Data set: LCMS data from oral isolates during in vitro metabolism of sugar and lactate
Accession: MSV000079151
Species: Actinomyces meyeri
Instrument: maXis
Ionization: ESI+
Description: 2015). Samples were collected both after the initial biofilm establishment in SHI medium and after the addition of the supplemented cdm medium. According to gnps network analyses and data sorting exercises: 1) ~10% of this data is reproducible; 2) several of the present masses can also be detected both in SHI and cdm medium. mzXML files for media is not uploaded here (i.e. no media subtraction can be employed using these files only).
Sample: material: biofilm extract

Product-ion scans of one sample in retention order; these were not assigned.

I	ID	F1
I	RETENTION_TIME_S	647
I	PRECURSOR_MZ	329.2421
No.	m/z	height
1	132.954	87
2	146.915	114
3	169.047	97
4	195.098	72
5	223.056	81
6	245.160	69
7	266.015	88
8	270.134	67
9	282.271	72
10	286.304	186
11	286.339	69
12	321.284	81
13	327.227	999
14	329.245	481

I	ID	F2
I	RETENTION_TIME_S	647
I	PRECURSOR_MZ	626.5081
No.	m/z	height
1	270.932	112
2	322.270	646
3	323.275	279
4	324.276	119
5	325.213	188
6	326.220	110
7	327.228	999
8	328.231	441
9	329.208	105
10	329.244	549
11	541.010	198
12	559.011	111
13	623.031	576
14	624.029	226

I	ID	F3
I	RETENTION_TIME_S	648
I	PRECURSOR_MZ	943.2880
No.	m/z	height
1	107.969	38
2	322.271	999
3	323.276	287
4	324.281	65
5	325.220	34
6	327.227	52
7	437.858	34
8	641.352	37
9	641.412	51
10	644.012	269
11	645.017	40
12	646.928	37
13	735.471	35
14	882.127	34

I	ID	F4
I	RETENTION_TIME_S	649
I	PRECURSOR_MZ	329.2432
No.	m/z	height
1	119.085	61
2	146.098	63
3	189.063	76
4	215.117	61
5	230.878	67
6	255.208	72
7	259.104	65
8	272.238	79
9	286.312	254
10	287.315	57
11	288.921	59
12	326.236	58
13	327.228	719
14	329.244	999

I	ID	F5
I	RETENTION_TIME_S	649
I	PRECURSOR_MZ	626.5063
No.	m/z	height
1	151.948	77
2	231.111	78
3	322.268	521
4	323.199	74
5	323.273	283
6	325.214	164
7	327.230	999
8	328.230	186
9	329.243	869
10	329.966	71
11	330.247	82
12	414.200	68
13	623.029	573
14	624.031	172

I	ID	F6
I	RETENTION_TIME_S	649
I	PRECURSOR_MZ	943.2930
No.	m/z	height
1	224.986	81
2	322.270	999
3	323.277	204
4	323.925	80
5	324.205	87
6	325.214	131
7	327.230	88
8	376.306	110
9	477.805	103
10	522.716	83
11	644.008	278
12	645.016	148
13	675.912	83
14	860.252	102

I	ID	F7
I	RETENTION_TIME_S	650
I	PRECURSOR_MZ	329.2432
No.	m/z	height
1	147.118	70
2	214.939	57
3	240.258	71
4	262.927	56
5	269.215	55
6	269.310	68
7	271.242	82
8	274.940	61
9	286.306	71
10	289.229	57
11	306.249	51
12	313.212	49
13	327.229	565
14	329.243	999

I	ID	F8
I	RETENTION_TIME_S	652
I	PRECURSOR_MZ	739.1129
No.	m/z	height
1	116.054	464
2	172.116	999
3	173.117	147
4	195.045	90
5	391.883	84
6	401.018	672
7	402.029	100
8	403.027	262
9	404.020	190
10	419.038	119
11	421.028	182
12	441.295	148
13	737.511	113
14	739.115	759

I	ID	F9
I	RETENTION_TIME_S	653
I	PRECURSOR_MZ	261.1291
No.	m/z	height
1	101.946	69
2	108.041	85
3	123.117	83
4	133.016	85
5	159.116	69
6	165.016	71
7	173.128	72
8	215.181	58
9	218.161	77
10	238.937	86
11	259.101	63
12	259.168	58
13	259.278	58
14	261.129	999

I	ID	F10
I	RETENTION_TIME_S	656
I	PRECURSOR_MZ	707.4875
No.	m/z	height
1	185.074	260
2	226.981	154
3	254.963	165
4	295.083	194
5	388.997	154
6	402.261	222
7	438.912	156
8	446.904	156
9	582.012	199
10	589.972	146
11	644.001	268
12	705.419	182
13	705.983	177
14	707.490	999

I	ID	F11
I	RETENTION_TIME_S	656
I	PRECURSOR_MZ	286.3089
No.	m/z	height
1	97.065	58
2	115.073	54
3	131.090	54
4	149.099	58
5	161.128	52
6	162.132	58
7	173.121	59
8	174.135	57
9	191.181	54
10	197.135	58
11	220.936	59
12	259.245	59
13	262.079	66
14	286.309	999

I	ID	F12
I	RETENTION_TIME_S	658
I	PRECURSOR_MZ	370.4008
No.	m/z	height
1	107.969	140
2	145.102	156
3	179.076	156
4	230.245	140
5	243.145	163
6	248.983	142
7	327.225	344
8	328.079	186
9	329.989	154
10	339.008	209
11	344.353	163
12	359.378	147
13	368.390	193
14	370.402	999

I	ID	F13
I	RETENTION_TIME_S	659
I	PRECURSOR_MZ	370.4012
No.	m/z	height
1	127.061	103
2	149.092	92
3	184.207	92
4	184.991	88
5	202.212	130
6	247.928	91
7	302.150	100
8	311.917	121
9	312.930	95
10	323.324	106
11	327.226	195
12	348.992	113
13	352.386	91
14	370.404	999

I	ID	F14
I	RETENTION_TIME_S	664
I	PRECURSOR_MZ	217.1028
No.	m/z	height
1	132.954	91
2	133.965	142
3	135.006	126
4	135.963	55
5	156.889	128
6	160.104	100
7	215.222	85
8	217.103	999

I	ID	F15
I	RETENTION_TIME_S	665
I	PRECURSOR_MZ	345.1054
No.	m/z	height
1	100.080	23
2	101.084	31
3	148.895	24
4	156.137	239
5	157.140	34
6	158.141	27
7	163.075	25
8	217.077	27
9	287.198	24
10	306.016	44
11	335.241	24
12	343.224	48
13	343.298	30
14	345.105	999

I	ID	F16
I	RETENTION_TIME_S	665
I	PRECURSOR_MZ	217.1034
No.	m/z	height
1	116.058	87
2	133.931	99
3	154.939	94
4	176.967	92
5	177.121	78
6	188.043	72
7	189.136	120
8	192.087	111
9	193.012	101
10	195.971	83
11	205.941	87
12	209.080	74
13	213.131	143
14	217.103	999

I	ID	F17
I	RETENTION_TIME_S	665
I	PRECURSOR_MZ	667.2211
No.	m/z	height
1	156.137	130
2	345.106	999
3	346.108	169
4	347.103	64
5	348.102	22

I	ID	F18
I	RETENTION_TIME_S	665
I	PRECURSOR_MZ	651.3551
No.	m/z	height
1	156.137	314
2	173.073	62
3	203.148	59
4	324.233	57
5	327.229	145
6	327.391	58
7	328.239	83
8	329.242	220
9	330.248	149
10	345.106	999
11	346.108	382
12	346.239	68
13	430.923	66
14	649.426	55

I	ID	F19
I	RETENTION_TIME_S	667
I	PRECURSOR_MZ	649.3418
No.	m/z	height
1	135.001	51
2	156.138	136
3	157.140	53
4	325.210	145
5	327.230	83
6	328.238	66
7	329.236	80
8	345.106	999
9	346.062	55
10	346.106	243
11	347.102	129
12	348.109	109
13	582.460	59
14	647.487	56

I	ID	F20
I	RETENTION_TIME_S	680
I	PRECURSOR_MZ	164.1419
No.	m/z	height
1	107.067	108
2	125.984	81
3	134.095	307
4	135.104	309
5	136.106	136
6	137.114	119
7	142.026	111
8	147.091	71
9	148.119	161
10	149.119	315
11	164.144	999

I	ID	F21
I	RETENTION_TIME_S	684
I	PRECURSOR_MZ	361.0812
No.	m/z	height
1	116.052	303
2	121.103	77
3	123.088	69
4	172.114	999
5	173.121	137
6	174.109	70
7	290.116	73
8	296.192	92
9	297.203	75
10	315.287	97
11	321.230	77
12	341.194	128
13	342.211	75
14	361.084	273

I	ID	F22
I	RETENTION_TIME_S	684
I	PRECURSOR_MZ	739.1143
No.	m/z	height
1	116.052	237
2	172.115	999
3	173.119	164
4	174.117	67
5	398.955	40
6	399.194	88
7	401.023	584
8	402.026	112
9	403.019	408
10	404.022	58
11	405.024	77
12	419.032	102
13	421.033	70
14	739.113	863

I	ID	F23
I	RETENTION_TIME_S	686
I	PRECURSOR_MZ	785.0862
No.	m/z	height
1	116.053	235
2	172.116	999
3	174.115	137
4	184.071	348
5	185.785	181
6	361.084	398
7	443.029	144
8	444.998	357
9	445.997	187
10	447.001	391
11	447.289	165
12	447.430	146
13	783.085	222
14	785.084	140

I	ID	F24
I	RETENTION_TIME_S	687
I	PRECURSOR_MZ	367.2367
No.	m/z	height
1	135.120	121
2	172.114	160
3	189.172	125
4	254.156	120
5	285.168	110
6	305.195	114
7	307.302	123
8	309.216	215
9	325.213	140
10	326.078	116
11	327.232	162
12	335.653	114
13	365.136	147
14	367.237	999

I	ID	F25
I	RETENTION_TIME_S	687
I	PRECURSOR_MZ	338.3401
No.	m/z	height
1	116.053	229
2	118.051	22
3	153.133	21
4	167.153	20
5	172.115	999
6	173.116	107
7	174.108	54
8	229.058	25
9	295.698	21
10	303.300	22
11	328.728	31

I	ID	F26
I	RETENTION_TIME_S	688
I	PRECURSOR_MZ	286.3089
No.	m/z	height
1	107.082	66
2	109.064	75
3	111.114	70
4	133.104	72
5	147.118	117
6	158.101	77
7	185.132	71
8	196.962	85
9	226.262	67
10	229.944	77
11	245.241	78
12	261.181	88
13	269.303	70
14	286.309	999

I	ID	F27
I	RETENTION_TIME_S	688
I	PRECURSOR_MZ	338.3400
No.	m/z	height
1	100.078	91
2	110.105	97
3	116.053	424
4	117.049	94
5	172.115	999
6	173.117	322
7	174.119	121
8	200.950	92
9	214.922	113
10	225.918	118
11	240.020	116
12	284.137	97
13	303.306	94
14	338.337	116

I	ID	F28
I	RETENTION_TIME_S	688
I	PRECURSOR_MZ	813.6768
No.	m/z	height
1	134.997	92
2	184.037	95
3	184.074	999
4	185.081	107
5	226.951	101
6	289.933	109
7	300.913	100
8	361.085	155
9	478.336	92
10	644.018	100
11	775.969	95
12	811.656	127
13	811.665	146
14	813.681	319

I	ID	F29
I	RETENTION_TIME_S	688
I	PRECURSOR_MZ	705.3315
No.	m/z	height
1	116.052	57
2	118.054	39
3	156.138	67
4	158.968	38
5	172.119	77
6	184.070	45
7	361.084	64
8	362.088	56
9	363.076	84
10	365.134	76
11	367.239	999
12	367.856	44
13	368.241	262
14	369.235	114

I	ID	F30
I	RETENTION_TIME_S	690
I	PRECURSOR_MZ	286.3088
No.	m/z	height
1	135.080	57
2	137.136	59
3	143.081	58
4	158.108	62
5	159.111	68
6	199.208	60
7	213.163	88
8	231.214	59
9	235.155	68
10	241.169	68
11	245.194	66
12	254.147	71
13	257.087	59
14	286.309	999

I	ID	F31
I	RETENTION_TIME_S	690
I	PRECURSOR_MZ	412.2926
No.	m/z	height
1	110.975	96
2	175.921	111
3	231.892	93
4	261.168	111
5	282.276	401
6	295.209	93
7	310.301	109
8	341.228	113
9	351.227	98
10	369.010	107
11	376.318	999
12	377.317	223
13	407.202	102
14	412.296	808

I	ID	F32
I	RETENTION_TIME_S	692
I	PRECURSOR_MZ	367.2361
No.	m/z	height
1	95.091	166
2	196.178	169
3	254.941	152
4	309.221	163
5	312.051	158
6	324.065	155
7	326.220	234
8	327.230	436
9	328.231	253
10	329.243	229
11	345.237	166
12	365.128	710
13	365.250	182
14	367.240	999

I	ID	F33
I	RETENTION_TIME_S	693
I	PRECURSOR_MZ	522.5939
No.	m/z	height
1	99.024	105
2	197.152	121
3	199.115	119
4	236.966	105
5	257.844	123
6	270.304	113
7	401.930	115
8	424.228	117
9	458.118	101
10	467.288	125
11	475.194	109
12	495.338	109
13	498.479	129
14	522.597	999

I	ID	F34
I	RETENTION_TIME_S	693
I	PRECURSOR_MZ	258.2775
No.	m/z	height
1	101.952	326
2	107.085	377
3	142.976	377
4	167.035	355
5	169.161	355
6	182.117	296
7	197.012	385
8	211.018	363
9	216.951	414
10	219.135	363
11	241.116	318
12	246.133	422
13	256.258	348
14	258.275	999

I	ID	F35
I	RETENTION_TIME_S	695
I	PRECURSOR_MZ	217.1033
No.	m/z	height
1	114.011	55
2	157.076	69
3	180.068	52
4	185.107	53
5	190.895	81
6	192.769	39
7	192.910	108
8	197.065	50
9	199.070	55
10	214.143	95
11	217.104	999

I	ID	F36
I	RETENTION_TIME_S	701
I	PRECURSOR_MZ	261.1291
No.	m/z	height
1	139.142	123
2	154.981	83
3	172.111	87
4	180.092	150
5	188.079	96
6	192.952	103
7	194.040	114
8	198.066	114
9	214.129	92
10	229.972	107
11	232.896	89
12	259.085	94
13	259.203	461
14	261.130	999

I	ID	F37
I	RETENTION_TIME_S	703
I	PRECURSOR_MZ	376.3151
No.	m/z	height
1	194.939	88
2	204.086	90
3	252.920	90
4	274.904	100
5	287.242	69
6	306.211	90
7	328.837	77
8	335.930	69
9	335.981	85
10	359.243	81
11	363.131	109
12	365.273	93
13	374.295	180
14	376.319	999

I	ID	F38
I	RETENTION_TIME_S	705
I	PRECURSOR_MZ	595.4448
No.	m/z	height
1	123.920	70
2	171.139	65
3	260.924	69
4	269.238	70
5	307.197	65
6	309.219	999
7	310.223	237
8	311.223	69
9	327.228	151
10	328.228	81
11	352.829	62
12	439.743	64
13	579.513	89
14	595.447	127

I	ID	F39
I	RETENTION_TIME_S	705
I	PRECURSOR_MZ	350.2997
No.	m/z	height
1	91.051	35
2	180.982	36
3	181.063	35
4	187.152	35
5	247.878	35
6	249.221	35
7	272.911	38
8	307.002	34
9	307.222	42
10	309.218	999
11	310.224	134
12	327.229	196
13	328.234	90
14	350.299	52

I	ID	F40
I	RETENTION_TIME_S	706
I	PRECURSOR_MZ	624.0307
No.	m/z	height
1	331.953	46
2	393.969	51
3	413.974	32
4	415.972	32
5	455.987	30
6	475.993	59
7	477.985	64
8	540.005	134
9	541.010	29
10	558.015	41
11	622.030	999
12	624.037	27

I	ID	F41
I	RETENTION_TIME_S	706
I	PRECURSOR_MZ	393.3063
No.	m/z	height
1	158.925	67
2	226.215	437
3	226.253	75
4	227.216	174
5	266.960	67
6	270.975	67
7	287.127	67
8	288.143	70
9	308.210	67
10	319.019	72
11	339.998	67
12	350.250	64
13	354.858	74
14	393.307	999

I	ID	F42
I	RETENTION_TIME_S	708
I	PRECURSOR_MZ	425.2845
No.	m/z	height
1	123.121	120
2	163.148	111
3	166.074	111
4	236.920	111
5	292.286	145
6	331.209	104
7	332.223	110
8	337.142	106
9	343.202	104
10	351.141	127
11	355.094	141
12	359.228	111
13	405.341	173
14	425.285	999

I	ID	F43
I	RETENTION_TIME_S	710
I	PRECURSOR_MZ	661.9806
No.	m/z	height
1	209.112	109
2	305.908	116
3	331.273	138
4	337.261	114
5	428.234	149
6	488.998	116
7	499.274	116
8	527.423	138
9	567.836	118
10	594.816	138
11	607.527	125
12	613.778	112
13	659.873	241
14	659.987	999

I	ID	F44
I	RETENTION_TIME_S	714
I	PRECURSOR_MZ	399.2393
No.	m/z	height
1	159.121	50
2	172.117	87
3	225.117	60
4	243.120	51
5	319.198	84
6	321.209	114
7	323.209	56
8	339.218	113
9	357.235	82
10	368.288	54
11	369.221	64
12	381.231	126
13	382.236	60
14	399.241	999

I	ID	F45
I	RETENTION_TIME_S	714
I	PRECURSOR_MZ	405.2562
No.	m/z	height
1	134.942	53
2	149.135	97
3	155.035	80
4	177.134	65
5	184.075	119
6	264.265	124
7	265.251	70
8	297.289	71
9	337.272	999
10	338.276	386
11	372.240	76
12	387.248	71
13	403.182	95
14	403.260	91

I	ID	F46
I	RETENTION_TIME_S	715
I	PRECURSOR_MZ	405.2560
No.	m/z	height
1	103.052	59
2	109.028	64
3	172.114	84
4	184.071	94
5	250.931	54
6	253.177	68
7	265.254	171
8	292.205	71
9	337.271	999
10	338.276	123
11	339.294	61
12	359.990	54
13	386.787	56
14	387.260	65

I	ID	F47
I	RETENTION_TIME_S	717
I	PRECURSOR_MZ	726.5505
No.	m/z	height
1	172.115	299
2	357.228	213
3	366.266	999
4	384.276	598
5	399.242	768
6	412.274	491
7	413.272	364
8	417.252	364
9	677.600	348
10	678.609	240
11	679.620	211
12	680.535	240
13	680.547	205
14	726.551	690

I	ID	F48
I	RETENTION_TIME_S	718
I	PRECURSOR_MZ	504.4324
No.	m/z	height
1	211.024	247
2	310.316	190
3	328.323	146
4	331.771	190
5	340.779	292
6	347.293	600
7	347.800	207
8	356.301	362
9	366.269	310
10	370.258	204
11	372.277	155
12	384.278	343
13	501.354	151
14	504.438	999

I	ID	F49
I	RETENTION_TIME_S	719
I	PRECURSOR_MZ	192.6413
No.	m/z	height
1	97.991	676
2	111.114	940
3	137.138	852
4	148.961	764
5	149.133	838
6	150.129	720
7	150.932	691
8	151.143	999
9	152.949	793
10	161.113	779
11	165.106	808
12	167.066	793
13	175.130	617
14	181.192	705

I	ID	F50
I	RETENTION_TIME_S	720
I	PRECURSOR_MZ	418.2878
No.	m/z	height
1	153.087	48
2	167.990	58
3	171.134	54
4	186.070	46
5	263.234	48
6	341.762	46
7	350.302	999
8	351.305	350
9	352.315	106
10	360.289	57
11	372.298	46
12	385.770	51
13	399.250	49
14	416.283	46

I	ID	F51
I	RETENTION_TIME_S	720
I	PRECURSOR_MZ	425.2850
No.	m/z	height
1	107.083	61
2	198.011	59
3	299.117	49
4	334.251	50
5	335.281	54
6	350.301	156
7	359.786	59
8	376.171	52
9	387.174	49
10	403.248	50
11	415.314	52
12	422.393	56
13	423.375	69
14	425.286	999

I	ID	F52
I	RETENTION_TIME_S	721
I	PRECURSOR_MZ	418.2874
No.	m/z	height
1	149.029	92
2	155.011	119
3	184.076	92
4	185.129	78
5	211.244	93
6	350.303	999
7	351.308	315
8	353.877	104
9	370.361	87
10	384.777	93
11	386.278	102
12	388.420	98
13	416.232	84
14	416.288	86

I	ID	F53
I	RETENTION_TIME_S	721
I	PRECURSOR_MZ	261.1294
No.	m/z	height
1	96.996	109
2	121.100	142
3	126.020	93
4	133.096	79
5	134.051	113
6	203.146	67
7	222.851	47
8	259.095	71
9	259.245	63
10	259.284	89
11	261.130	999

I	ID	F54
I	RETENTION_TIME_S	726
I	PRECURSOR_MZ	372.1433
No.	m/z	height
1	107.048	42
2	165.979	48
3	166.985	93
4	191.144	181
5	192.146	68
6	204.090	45
7	260.018	244
8	261.025	45
9	262.014	81
10	288.271	44
11	316.081	449
12	317.081	76
13	370.354	81
14	372.144	999

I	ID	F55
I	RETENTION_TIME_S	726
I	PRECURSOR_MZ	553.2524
No.	m/z	height
1	132.047	120
2	154.115	120
3	222.156	116
4	282.987	134
5	296.253	144
6	326.125	128
7	337.277	118
8	350.258	116
9	405.156	144
10	419.186	186
11	446.286	122
12	494.236	128
13	550.317	274
14	553.258	999

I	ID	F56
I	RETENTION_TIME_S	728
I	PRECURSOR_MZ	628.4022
No.	m/z	height
1	200.959	82
2	254.131	86
3	269.160	91
4	298.133	93
5	309.129	107
6	310.994	98
7	323.270	93
8	339.232	83
9	346.243	82
10	448.833	82
11	481.331	79
12	617.927	82
13	626.414	89
14	628.409	999

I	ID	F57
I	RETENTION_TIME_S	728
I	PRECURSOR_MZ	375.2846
No.	m/z	height
1	90.976	145
2	149.092	138
3	164.991	174
4	172.114	258
5	217.157	145
6	240.903	151
7	262.021	167
8	317.086	163
9	346.943	127
10	350.247	147
11	373.149	206
12	373.235	124
13	373.289	273
14	375.285	999

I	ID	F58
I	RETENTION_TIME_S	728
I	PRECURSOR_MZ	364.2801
No.	m/z	height
1	107.966	99
2	125.128	92
3	133.099	93
4	149.024	99
5	157.141	115
6	158.963	108
7	172.115	122
8	260.028	92
9	279.230	102
10	321.134	160
11	321.323	93
12	323.199	86
13	337.160	95
14	364.282	999

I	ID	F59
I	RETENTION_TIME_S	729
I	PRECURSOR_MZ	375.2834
No.	m/z	height
1	156.135	89
2	172.122	89
3	173.118	77
4	217.899	87
5	327.218	85
6	336.262	89
7	337.264	74
8	354.693	92
9	357.867	105
10	361.109	89
11	373.151	80
12	373.213	104
13	373.277	159
14	375.284	999

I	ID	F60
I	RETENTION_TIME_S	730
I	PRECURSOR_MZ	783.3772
No.	m/z	height
1	116.051	163
2	156.138	399
3	157.139	210
4	172.114	469
5	184.070	210
6	354.097	125
7	383.213	155
8	419.329	157
9	420.322	156
10	423.156	937
11	424.166	275
12	425.156	144
13	426.156	137
14	783.383	999

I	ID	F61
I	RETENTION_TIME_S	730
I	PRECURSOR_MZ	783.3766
No.	m/z	height
1	116.051	241
2	156.137	879
3	157.139	157
4	172.116	473
5	184.074	307
6	352.100	304
7	383.212	278
8	419.316	169
9	423.152	823
10	424.153	171
11	425.148	461
12	439.124	217
13	627.230	171
14	783.382	999

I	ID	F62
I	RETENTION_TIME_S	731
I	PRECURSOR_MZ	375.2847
No.	m/z	height
1	130.035	87
2	130.067	77
3	172.113	90
4	204.091	80
5	216.093	89
6	262.940	103
7	266.924	82
8	269.856	77
9	287.228	71
10	309.203	85
11	335.256	120
12	361.230	89
13	373.239	82
14	375.285	999

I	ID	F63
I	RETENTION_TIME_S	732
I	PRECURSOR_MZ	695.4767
No.	m/z	height
1	116.054	249
2	117.059	45
3	172.114	703
4	173.116	82
5	174.108	63
6	335.257	296
7	336.260	84
8	383.215	999
9	384.153	54
10	384.220	249
11	385.211	282
12	386.206	100
13	557.479	45
14	692.492	47

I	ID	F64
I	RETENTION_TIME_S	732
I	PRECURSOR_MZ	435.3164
No.	m/z	height
1	119.083	118
2	150.126	114
3	283.983	139
4	303.158	95
5	306.145	95
6	356.160	101
7	364.897	95
8	376.290	97
9	384.207	93
10	397.226	240
11	401.312	108
12	406.163	134
13	415.253	108
14	435.316	999

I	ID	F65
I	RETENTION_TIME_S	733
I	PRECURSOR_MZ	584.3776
No.	m/z	height
1	204.083	189
2	282.278	910
3	283.278	261
4	300.285	464
5	336.894	152
6	397.149	145
7	428.123	143
8	552.346	148
9	564.535	854
10	565.533	165
11	581.366	162
12	581.486	150
13	582.547	254
14	584.381	999

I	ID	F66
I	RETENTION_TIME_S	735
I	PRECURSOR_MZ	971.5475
No.	m/z	height
1	270.975	97
2	287.995	115
3	335.255	999
4	336.257	267
5	337.276	170
6	338.263	106
7	350.304	129
8	574.801	100
9	659.279	299
10	660.286	179
11	700.286	105
12	717.485	88
13	923.722	91
14	968.325	87

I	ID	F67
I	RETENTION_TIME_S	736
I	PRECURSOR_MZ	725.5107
No.	m/z	height
1	116.062	147
2	165.034	159
3	184.068	190
4	285.205	142
5	331.219	135
6	365.147	144
7	380.957	135
8	399.201	176
9	400.207	178
10	498.328	149
11	517.343	144
12	659.278	248
13	677.294	135
14	725.513	999

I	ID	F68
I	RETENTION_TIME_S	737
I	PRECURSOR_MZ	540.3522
No.	m/z	height
1	109.096	77
2	135.002	130
3	155.100	67
4	188.101	73
5	221.137	80
6	285.245	88
7	313.272	101
8	367.151	69
9	455.183	92
10	523.458	82
11	525.226	75
12	537.597	70
13	538.390	122
14	540.355	999

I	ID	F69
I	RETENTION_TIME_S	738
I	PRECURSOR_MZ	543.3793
No.	m/z	height
1	109.109	81
2	139.032	105
3	173.076	75
4	226.951	102
5	299.193	80
6	336.921	69
7	397.208	77
8	523.258	73
9	523.462	93
10	524.474	118
11	540.356	207
12	540.856	366
13	541.355	77
14	543.384	999

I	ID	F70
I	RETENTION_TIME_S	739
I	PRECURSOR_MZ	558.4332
No.	m/z	height
1	169.031	91
2	230.252	95
3	254.251	85
4	256.264	999
5	257.269	102
6	269.297	72
7	292.892	74
8	398.363	110
9	413.908	74
10	476.227	89
11	514.237	71
12	529.032	87
13	551.915	71
14	558.436	652

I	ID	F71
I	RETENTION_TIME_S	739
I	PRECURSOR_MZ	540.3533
No.	m/z	height
1	257.210	170
2	289.262	185
3	313.271	182
4	360.912	176
5	405.344	176
6	445.823	174
7	459.725	165
8	496.357	203
9	504.321	161
10	521.556	182
11	523.468	248
12	537.862	168
13	538.544	299
14	540.350	999

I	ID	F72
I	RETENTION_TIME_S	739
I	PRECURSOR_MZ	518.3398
No.	m/z	height
1	231.087	103
2	233.094	86
3	337.262	122
4	349.230	94
5	376.251	100
6	469.834	103
7	477.311	89
8	477.383	98
9	478.340	101
10	479.313	114
11	515.289	110
12	515.393	96
13	516.381	133
14	518.342	999

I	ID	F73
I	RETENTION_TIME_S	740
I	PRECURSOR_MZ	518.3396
No.	m/z	height
1	134.999	177
2	238.964	156
3	249.048	129
4	251.123	129
5	259.242	142
6	283.282	149
7	324.771	177
8	372.251	184
9	477.328	289
10	478.332	218
11	479.342	131
12	515.386	193
13	516.391	234
14	518.341	999

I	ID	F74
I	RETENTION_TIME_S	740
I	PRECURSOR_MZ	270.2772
No.	m/z	height
1	123.117	91
2	128.061	87
3	133.103	84
4	149.128	119
5	164.148	90
6	173.094	115
7	173.128	136
8	177.163	93
9	178.166	93
10	187.148	109
11	189.161	118
12	215.178	107
13	217.189	95
14	270.276	999

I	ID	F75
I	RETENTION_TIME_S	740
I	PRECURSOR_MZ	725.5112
No.	m/z	height
1	135.002	144
2	158.963	121
3	172.111	125
4	307.121	118
5	350.306	130
6	396.209	116
7	400.232	132
8	402.289	123
9	441.246	118
10	469.279	214
11	500.890	128
12	611.852	132
13	723.393	121
14	725.516	999

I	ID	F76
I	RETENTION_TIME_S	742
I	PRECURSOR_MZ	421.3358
No.	m/z	height
1	155.010	65
2	165.065	61
3	199.079	64
4	268.276	61
5	279.194	64
6	282.284	82
7	295.191	77
8	313.203	185
9	331.213	99
10	332.222	110
11	337.080	65
12	351.290	103
13	419.290	117
14	421.339	999

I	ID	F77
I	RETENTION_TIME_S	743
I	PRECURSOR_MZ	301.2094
No.	m/z	height
1	188.092	119
2	211.079	78
3	213.151	87
4	227.173	85
5	240.249	171
6	258.254	279
7	259.175	105
8	259.277	156
9	267.155	99
10	268.015	78
11	277.267	82
12	285.218	82
13	299.189	81
14	301.209	999

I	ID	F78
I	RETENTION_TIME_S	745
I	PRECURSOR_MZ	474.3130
No.	m/z	height
1	116.073	128
2	123.115	131
3	135.001	192
4	163.143	133
5	200.956	197
6	250.176	220
7	269.970	147
8	276.970	133
9	286.035	156
10	287.211	158
11	453.847	160
12	454.802	140
13	471.207	144
14	474.316	999

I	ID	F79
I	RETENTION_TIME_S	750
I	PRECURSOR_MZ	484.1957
No.	m/z	height
1	116.053	246
2	172.110	297
3	217.165	267
4	287.021	308
5	424.139	656
6	440.135	451
7	441.129	999
8	442.129	346
9	443.126	338
10	444.126	224
11	445.350	208
12	481.343	211
13	482.349	205
14	484.194	767

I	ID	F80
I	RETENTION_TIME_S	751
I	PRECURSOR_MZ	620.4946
No.	m/z	height
1	287.954	185
2	289.942	392
3	331.952	229
4	393.968	338
5	413.977	293
6	415.968	181
7	455.988	269
8	457.979	310
9	475.991	426
10	477.985	644
11	540.006	999
12	542.015	156
13	558.021	431
14	620.500	455

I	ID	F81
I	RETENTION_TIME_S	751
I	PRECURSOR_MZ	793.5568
No.	m/z	height
1	112.123	110
2	152.072	124
3	166.030	118
4	172.114	122
5	184.034	242
6	184.074	183
7	286.071	107
8	382.894	108
9	477.344	118
10	658.455	112
11	725.527	240
12	726.505	112
13	745.511	112
14	793.563	999

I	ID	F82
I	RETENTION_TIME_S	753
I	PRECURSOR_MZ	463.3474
No.	m/z	height
1	141.055	111
2	167.053	129
3	282.275	119
4	327.020	123
5	341.236	101
6	407.278	103
7	420.828	208
8	421.317	107
9	424.355	105
10	431.303	121
11	443.347	103
12	460.400	192
13	461.414	113
14	463.350	999

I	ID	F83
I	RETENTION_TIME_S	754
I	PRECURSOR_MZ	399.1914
No.	m/z	height
1	116.053	205
2	172.115	999
3	173.118	173
4	175.117	40
5	184.074	43
6	233.191	87
7	234.193	40
8	269.941	42
9	341.236	44
10	349.153	44
11	351.305	40
12	368.991	38
13	379.001	38
14	399.196	117

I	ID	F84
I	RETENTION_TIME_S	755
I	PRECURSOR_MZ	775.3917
No.	m/z	height
1	116.052	327
2	172.114	999
3	173.118	87
4	174.112	42
5	184.069	37
6	204.089	32
7	270.970	39
8	399.193	952
9	400.194	424
10	401.190	165
11	445.302	35
12	463.350	162
13	464.349	96
14	773.642	34

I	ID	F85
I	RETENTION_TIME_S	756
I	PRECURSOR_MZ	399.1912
No.	m/z	height
1	116.052	164
2	143.081	70
3	144.109	64
4	172.114	999
5	173.121	129
6	174.111	75
7	233.190	115
8	332.284	96
9	333.298	129
10	349.986	69
11	358.771	54
12	397.279	69
13	397.367	56
14	399.190	163

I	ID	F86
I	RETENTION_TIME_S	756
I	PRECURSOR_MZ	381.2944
No.	m/z	height
1	105.068	60
2	116.052	44
3	124.037	48
4	172.119	43
5	193.046	48
6	249.177	51
7	277.202	48
8	277.248	51
9	306.274	45
10	308.294	54
11	339.159	54
12	339.187	49
13	347.670	55
14	381.297	999

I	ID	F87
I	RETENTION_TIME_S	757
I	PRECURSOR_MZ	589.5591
No.	m/z	height
1	133.087	33
2	154.926	32
3	168.000	33
4	212.931	37
5	239.093	33
6	242.850	35
7	245.225	33
8	284.293	198
9	301.172	41
10	305.265	37
11	306.277	999
12	307.279	250
13	376.186	32
14	533.243	35

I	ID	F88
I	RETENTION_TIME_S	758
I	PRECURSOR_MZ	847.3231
No.	m/z	height
1	128.143	66
2	156.137	179
3	172.115	298
4	352.105	124
5	353.107	52
6	354.102	84
7	395.158	113
8	455.127	999
9	456.129	257
10	457.124	515
11	458.127	124
12	471.102	65
13	473.106	67
14	847.326	102

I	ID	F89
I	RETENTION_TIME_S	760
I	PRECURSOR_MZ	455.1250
No.	m/z	height
1	172.114	393
2	185.132	147
3	204.090	225
4	236.050	196
5	286.035	234
6	338.254	140
7	395.166	312
8	415.187	999
9	416.189	350
10	417.190	253
11	452.442	206
12	452.792	144
13	453.336	272
14	453.426	187

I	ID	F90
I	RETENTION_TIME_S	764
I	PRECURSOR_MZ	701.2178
No.	m/z	height
1	113.132	65
2	116.053	88
3	124.997	111
4	172.114	274
5	184.073	999
6	185.078	127
7	299.993	78
8	318.006	153
9	365.305	96
10	439.136	89
11	471.105	160
12	472.114	71
13	473.098	110
14	701.218	410

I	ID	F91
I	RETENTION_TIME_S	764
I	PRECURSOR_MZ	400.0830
No.	m/z	height
1	143.124	160
2	184.078	143
3	223.148	143
4	264.272	143
5	301.289	132
6	310.310	999
7	311.312	222
8	312.313	132
9	332.289	143
10	347.069	194
11	356.269	173
12	370.732	150
13	397.290	173
14	398.156	141
